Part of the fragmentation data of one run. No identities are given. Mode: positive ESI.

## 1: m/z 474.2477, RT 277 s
<masses>418.1628 417.1570 147.0201 362.1005 165.0306 361.0972 229.0013</masses>
<heights>100.0 24.2 9.1 7.5 4.0 4.0 3.6</heights>

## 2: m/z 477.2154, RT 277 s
<masses>417.1594 335.1783 361.0974 279.1140 271.2068 223.0521 305.0348 477.2173 215.1431 243.1767 213.1626</masses>
<heights>100.0 47.3 32.7 23.8 15.2 12.3 10.7 8.1 8.0 3.6 3.2</heights>

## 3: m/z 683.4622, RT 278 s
<masses>623.3177 683.4647 622.3130 567.2511 511.1929 510.1903 566.2545 621.3102</masses>
<heights>100.0 20.6 19.1 13.0 10.3 7.8 5.1 3.9</heights>

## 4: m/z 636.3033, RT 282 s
<masses>621.3012 619.3021 509.1765 565.2274 565.2508 621.3307 619.3146</masses>
<heights>100.0 23.4 19.1 13.4 13.4 4.7 4.7</heights>

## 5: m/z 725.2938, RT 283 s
<masses>643.2936 725.2925 684.2375 624.3214 622.3121 623.3249</masses>
<heights>100.0 56.2 12.5 5.8 3.6 3.6</heights>

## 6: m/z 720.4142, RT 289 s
<masses>720.4176 184.0726 442.3029 441.2987 466.3466 702.5652 185.0755 100.1112 621.3102 302.1443 301.1438 465.3548 465.3387 301.1308 702.5314 619.3004</masses>
<heights>100.0 38.2 12.1 9.8 6.4 6.0 5.8 5.0 3.3 2.8 2.7 2.5 1.8 1.5 1.3 1.2</heights>

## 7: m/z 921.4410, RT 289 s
<masses>643.2903 921.4459 301.1417</masses>
<heights>100.0 78.1 18.5</heights>

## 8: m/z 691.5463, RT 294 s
<masses>413.2673 691.5422 301.1409 184.0728</masses>
<heights>100.0 35.9 29.2 8.1</heights>

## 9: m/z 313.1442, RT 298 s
<masses>149.0234 91.0535 313.1437 205.0844 296.1884 239.0749 296.2170 212.1385 281.2493</masses>
<heights>100.0 78.2 57.7 33.3 6.5 4.4 4.3 3.7 3.2</heights>

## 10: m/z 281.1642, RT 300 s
<masses>151.0283 150.0265 149.0229 281.1663 207.0914 206.0894 121.0288 205.0866 122.0317</masses>
<heights>100.0 80.7 56.7 25.6 16.6 8.1 3.6 3.6 3.4</heights>

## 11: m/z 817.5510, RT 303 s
<masses>817.5520 688.3962 632.3365 744.4628 576.2725 219.1745 697.5248 800.5287 163.1110 759.5782 526.2914 470.2279 713.4918 638.4572 757.5255 364.1911</masses>
<heights>100.0 54.0 19.3 16.9 9.9 9.5 6.6 6.2 4.6 3.8 3.5 3.5 3.3 3.0 1.9 1.7</heights>

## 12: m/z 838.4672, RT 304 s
<masses>698.5297 780.5565 697.5509 753.5250 339.2921 778.5300 778.4775 821.5187 698.5640 639.4728 638.4532 184.0774 385.2659 337.2774 219.1700 639.4338 697.5012 387.3021 803.5106 807.5009 655.4806 385.2826 820.6067 638.4792 780.5339 515.4535 443.2563 104.1091</masses>
<heights>100.0 54.1 53.2 38.5 36.0 34.9 32.4 26.2 19.3 19.3 18.5 18.4 16.8 15.1 14.9 14.7 14.5 14.4 13.0 10.4 9.4 9.0 7.9 6.9 6.8 6.2 5.8 5.6</heights>

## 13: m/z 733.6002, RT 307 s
<masses>675.5443 184.0721 733.5966</masses>
<heights>100.0 22.9 18.3</heights>

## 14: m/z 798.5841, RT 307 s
<masses>391.2834 780.5603 184.0721 697.5298 780.5291 149.0228 716.4866 167.0332 795.4943 713.4931 279.1606 698.5551 746.5140 444.2285 740.5140 638.4391 698.5277 496.3468 408.3010 518.3210 261.1530 638.4717</masses>
<heights>100.0 73.4 44.2 21.7 19.0 17.3 8.7 7.4 6.0 5.5 5.5 5.2 5.1 4.5 4.3 4.2 4.1 4.1 4.0 4.0 3.8 3.5</heights>

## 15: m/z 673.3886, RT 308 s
<masses>184.0751 656.5276 613.4279 236.2380 673.3914 656.4771 59.0622</masses>
<heights>100.0 27.6 26.7 16.6 14.0 13.8 8.3</heights>

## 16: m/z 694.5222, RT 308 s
<masses>694.5183 579.5315 664.9839 474.4696 492.4743 492.4981 415.2742 654.4279 448.7866 280.2643</masses>
<heights>100.0 41.2 5.4 4.6 2.6 1.9 1.8 1.6 1.3 1.3</heights>

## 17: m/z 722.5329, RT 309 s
<masses>722.5267 184.0736 102.1310 621.2856 705.4774 697.5093 704.5704 663.4423 663.4802 607.5727 720.2523</masses>
<heights>100.0 13.6 1.6 1.4 1.0 1.0 0.8 0.7 0.7 0.7 0.6</heights>

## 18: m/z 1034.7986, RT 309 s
<masses>697.5273 1034.7974 638.4507 698.5397 514.4775</masses>
<heights>100.0 87.4 15.0 10.1 4.6</heights>

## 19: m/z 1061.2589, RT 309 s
<masses>697.5283 638.4493 698.5173 1061.2474 639.4431 750.4969 749.4872 514.4525 941.4880</masses>
<heights>100.0 45.4 38.6 37.0 10.2 8.3 5.5 4.6 3.1</heights>

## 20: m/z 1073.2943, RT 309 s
<masses>1073.3073 697.5485 697.5138 638.4540 774.5145 698.5129 698.5544 775.4973 697.6006 1042.7952 1013.5102 1011.4174 977.4056 1011.4376 713.4812 698.5255 1013.4675</masses>
<heights>100.0 42.7 31.3 30.7 28.1 17.8 17.8 15.0 14.2 13.1 12.9 12.9 12.6 8.6 7.2 7.1 4.3</heights>

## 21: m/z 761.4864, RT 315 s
<masses>703.5640 219.1740 184.0727 702.5635 688.3978 632.3366 723.5413 744.4532 731.5231 185.0754</masses>
<heights>100.0 24.1 18.3 13.6 11.9 10.3 6.8 6.6 5.6 4.9</heights>

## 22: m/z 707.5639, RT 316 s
<masses>707.5678 648.4972 524.5011 500.4825 429.2357 518.4851</masses>
<heights>100.0 20.2 11.0 1.1 0.9 0.7</heights>

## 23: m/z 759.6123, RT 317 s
<masses>701.5594 759.6073 184.0727</masses>
<heights>100.0 23.6 21.8</heights>

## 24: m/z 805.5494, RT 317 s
<masses>805.5433 723.5413 664.4699 540.4716</masses>
<heights>100.0 84.8 20.7 7.1</heights>

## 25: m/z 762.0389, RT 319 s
<masses>703.5672 762.0397 723.5425 724.5458 732.0094 704.5663 184.0749 185.0759 702.5660 540.4581 727.1599 741.4583 541.4776 723.5759 704.5002 664.4695 503.2997 444.2207 665.4626 651.4575 704.5302 541.5121 727.1246 732.0635 731.5403 702.4835 702.5458 664.4399</masses>
<heights>100.0 86.8 65.7 33.9 28.2 24.6 24.3 17.1 15.7 14.8 14.4 12.9 12.2 11.1 11.0 10.7 10.6 10.0 9.2 9.1 7.9 6.9 6.4 4.8 4.8 4.7 4.7 4.6</heights>

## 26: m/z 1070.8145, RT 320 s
<masses>1070.8093 723.5559 720.5434 721.0353 724.5613 863.5197 680.4010 679.3914 863.4852 720.5264</masses>
<heights>100.0 6.6 4.5 3.5 3.3 2.3 1.8 1.8 1.0 0.9</heights>

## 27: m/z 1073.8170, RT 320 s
<masses>723.5425 1073.8175 664.4718 724.5519 540.4701</masses>
<heights>100.0 82.7 14.3 9.0 4.6</heights>

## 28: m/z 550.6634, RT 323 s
<masses>550.6641 59.0629 490.2559 165.0898 239.1524 532.4932 429.3841 389.3742 133.0822 351.2809 450.3085 133.0912 533.4576 109.0980 533.2897 133.0685 88.1092 318.1220</masses>
<heights>100.0 13.6 11.5 8.7 5.7 4.7 3.6 2.9 2.2 2.2 1.8 1.7 1.3 1.2 0.7 0.7 0.5 0.5</heights>

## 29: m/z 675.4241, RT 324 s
<masses>675.4260 184.0732 657.5316</masses>
<heights>100.0 26.5 0.8</heights>

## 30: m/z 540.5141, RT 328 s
<masses>540.5068 59.0622 523.4771 464.4504 523.4164 505.4591 523.3906 437.1988 88.1120</masses>
<heights>100.0 11.4 5.0 3.5 3.1 2.8 1.2 1.1 1.0</heights>

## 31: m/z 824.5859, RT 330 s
<masses>824.5818 766.5386 184.0733 764.4871</masses>
<heights>100.0 89.0 14.1 3.5</heights>

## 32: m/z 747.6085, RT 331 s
<masses>689.5595 747.6036 184.0730</masses>
<heights>100.0 86.7 34.2</heights>

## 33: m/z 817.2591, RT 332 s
<masses>730.5477 817.2573 759.5627 219.1754 184.0731 688.4045 490.2879 730.5184 491.3118 470.2386 668.4343 800.4839 800.5229 59.0625 758.4136 800.5485 179.0990 220.1824 491.2940 757.4878 804.5535 777.5132 776.5139 754.5132 526.2994 782.5333 759.6064 744.4418</masses>
<heights>100.0 97.1 56.1 34.9 28.6 27.1 26.5 25.6 22.9 21.2 19.7 16.9 16.9 15.1 15.0 13.9 13.1 12.9 12.1 12.0 9.3 9.1 9.1 9.0 7.5 6.1 6.0 5.9</heights>

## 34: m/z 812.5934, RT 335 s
<masses>754.5398 812.5927 184.0726</masses>
<heights>100.0 41.4 11.8</heights>

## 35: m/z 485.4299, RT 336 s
<masses>485.4321 59.0619</masses>
<heights>100.0 19.9</heights>

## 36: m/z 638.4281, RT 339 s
<masses>621.3100 638.4317 509.1862 565.2469 88.1129 453.1213 335.1784</masses>
<heights>100.0 26.3 19.9 11.0 5.1 4.8 4.2</heights>

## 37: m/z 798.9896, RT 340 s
<masses>391.2876 184.0704 149.0215 740.4848 697.2881 613.5159 740.5770 184.0814 121.0250 796.0054</masses>
<heights>100.0 35.4 25.9 18.1 17.5 16.5 9.0 6.8 5.5 4.7</heights>

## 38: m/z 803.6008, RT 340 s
<masses>219.1746 220.1779 786.5371 221.1806 744.4731 620.4740 730.4702 184.0735</masses>
<heights>100.0 78.2 37.0 20.7 13.3 11.5 4.8 4.4</heights>

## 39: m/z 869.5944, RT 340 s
<masses>869.5870 782.5677 86.0712 811.5831 809.5258 782.5236 752.5349 184.0711 610.3213 811.6432 810.4397 802.5635 615.2161 803.5307 577.5370 569.4521 782.6035 781.5715 778.5422</masses>
<heights>100.0 12.0 8.4 6.7 5.3 4.0 3.6 3.0 2.8 2.8 2.3 2.3 1.6 1.6 1.6 1.5 1.4 1.4 1.4</heights>

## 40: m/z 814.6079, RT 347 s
<masses>756.5546 814.6041 184.0724</masses>
<heights>100.0 30.2 10.8</heights>

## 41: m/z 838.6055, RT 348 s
<masses>780.5559 838.6103 184.0729</masses>
<heights>100.0 20.5 10.1</heights>

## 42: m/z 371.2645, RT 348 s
<masses>371.2658 362.2638 162.9424 129.0542 264.2675 118.9177 354.3688 239.1395 354.3880 222.0156 111.0415</masses>
<heights>100.0 41.7 16.0 11.2 9.9 9.1 7.0 4.9 3.6 2.9 2.0</heights>

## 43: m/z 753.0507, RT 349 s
<masses>725.5581 703.5800 184.0726 753.0470 542.4843 619.4711 666.4579 666.4836 743.4545 666.5099 704.5624 524.3080 743.4816 743.5001</masses>
<heights>100.0 90.8 40.1 26.8 17.6 12.8 8.7 8.1 6.8 6.5 5.7 4.0 3.7 3.7</heights>

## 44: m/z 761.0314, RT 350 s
<masses>761.0322 703.5723 184.0733 478.3301 632.9183 597.4836 502.5113</masses>
<heights>100.0 94.3 18.3 5.4 3.9 3.3 3.3</heights>

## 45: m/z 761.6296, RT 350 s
<masses>703.5771 184.0732 761.6270</masses>
<heights>100.0 22.4 18.2</heights>

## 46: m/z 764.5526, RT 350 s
<masses>764.5623 706.5863 184.0730 725.5507 726.5645 705.5851 623.5028 666.4708 734.5385 579.5223 667.4860 743.4639 744.4607 733.5352 185.0797 543.4904 668.4832 579.5483 620.4613 705.0280 619.4768</masses>
<heights>100.0 37.5 17.5 13.3 13.1 7.8 4.5 4.1 4.0 3.0 3.0 2.4 2.3 1.8 1.6 1.5 1.4 1.4 1.2 1.2 1.1</heights>

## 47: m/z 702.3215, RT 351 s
<masses>184.0718 685.5389 685.5945 185.0782 684.5526 684.5821 371.1028</masses>
<heights>100.0 14.7 7.5 6.8 3.4 3.4 3.3</heights>

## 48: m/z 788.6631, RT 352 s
<masses>647.5037 184.0726 730.5379 703.5750 603.5341 780.5560</masses>
<heights>100.0 62.5 28.2 22.2 15.8 10.6</heights>

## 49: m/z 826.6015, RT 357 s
<masses>826.5947 768.5557 184.0735 627.5405 767.4570 643.4742</masses>
<heights>100.0 56.2 11.6 3.7 2.1 2.0</heights>

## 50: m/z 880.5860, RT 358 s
<masses>603.5358 880.5814 863.5677</masses>
<heights>100.0 52.3 17.6</heights>

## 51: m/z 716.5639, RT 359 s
<masses>716.5640 698.5563 575.4955 184.0729 536.5086 518.4957 264.2693 574.4932 573.4874 520.5153 554.5291 236.2355 252.2662</masses>
<heights>100.0 44.2 25.3 16.7 13.4 10.9 6.7 3.6 2.5 2.5 1.7 1.6 1.4</heights>

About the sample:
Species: Homo sapiens
Method: reversed-phase LC-MS positive mode QTOF
Clinical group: diabetic
Material: plasma
Neuropathy: present
Dataset: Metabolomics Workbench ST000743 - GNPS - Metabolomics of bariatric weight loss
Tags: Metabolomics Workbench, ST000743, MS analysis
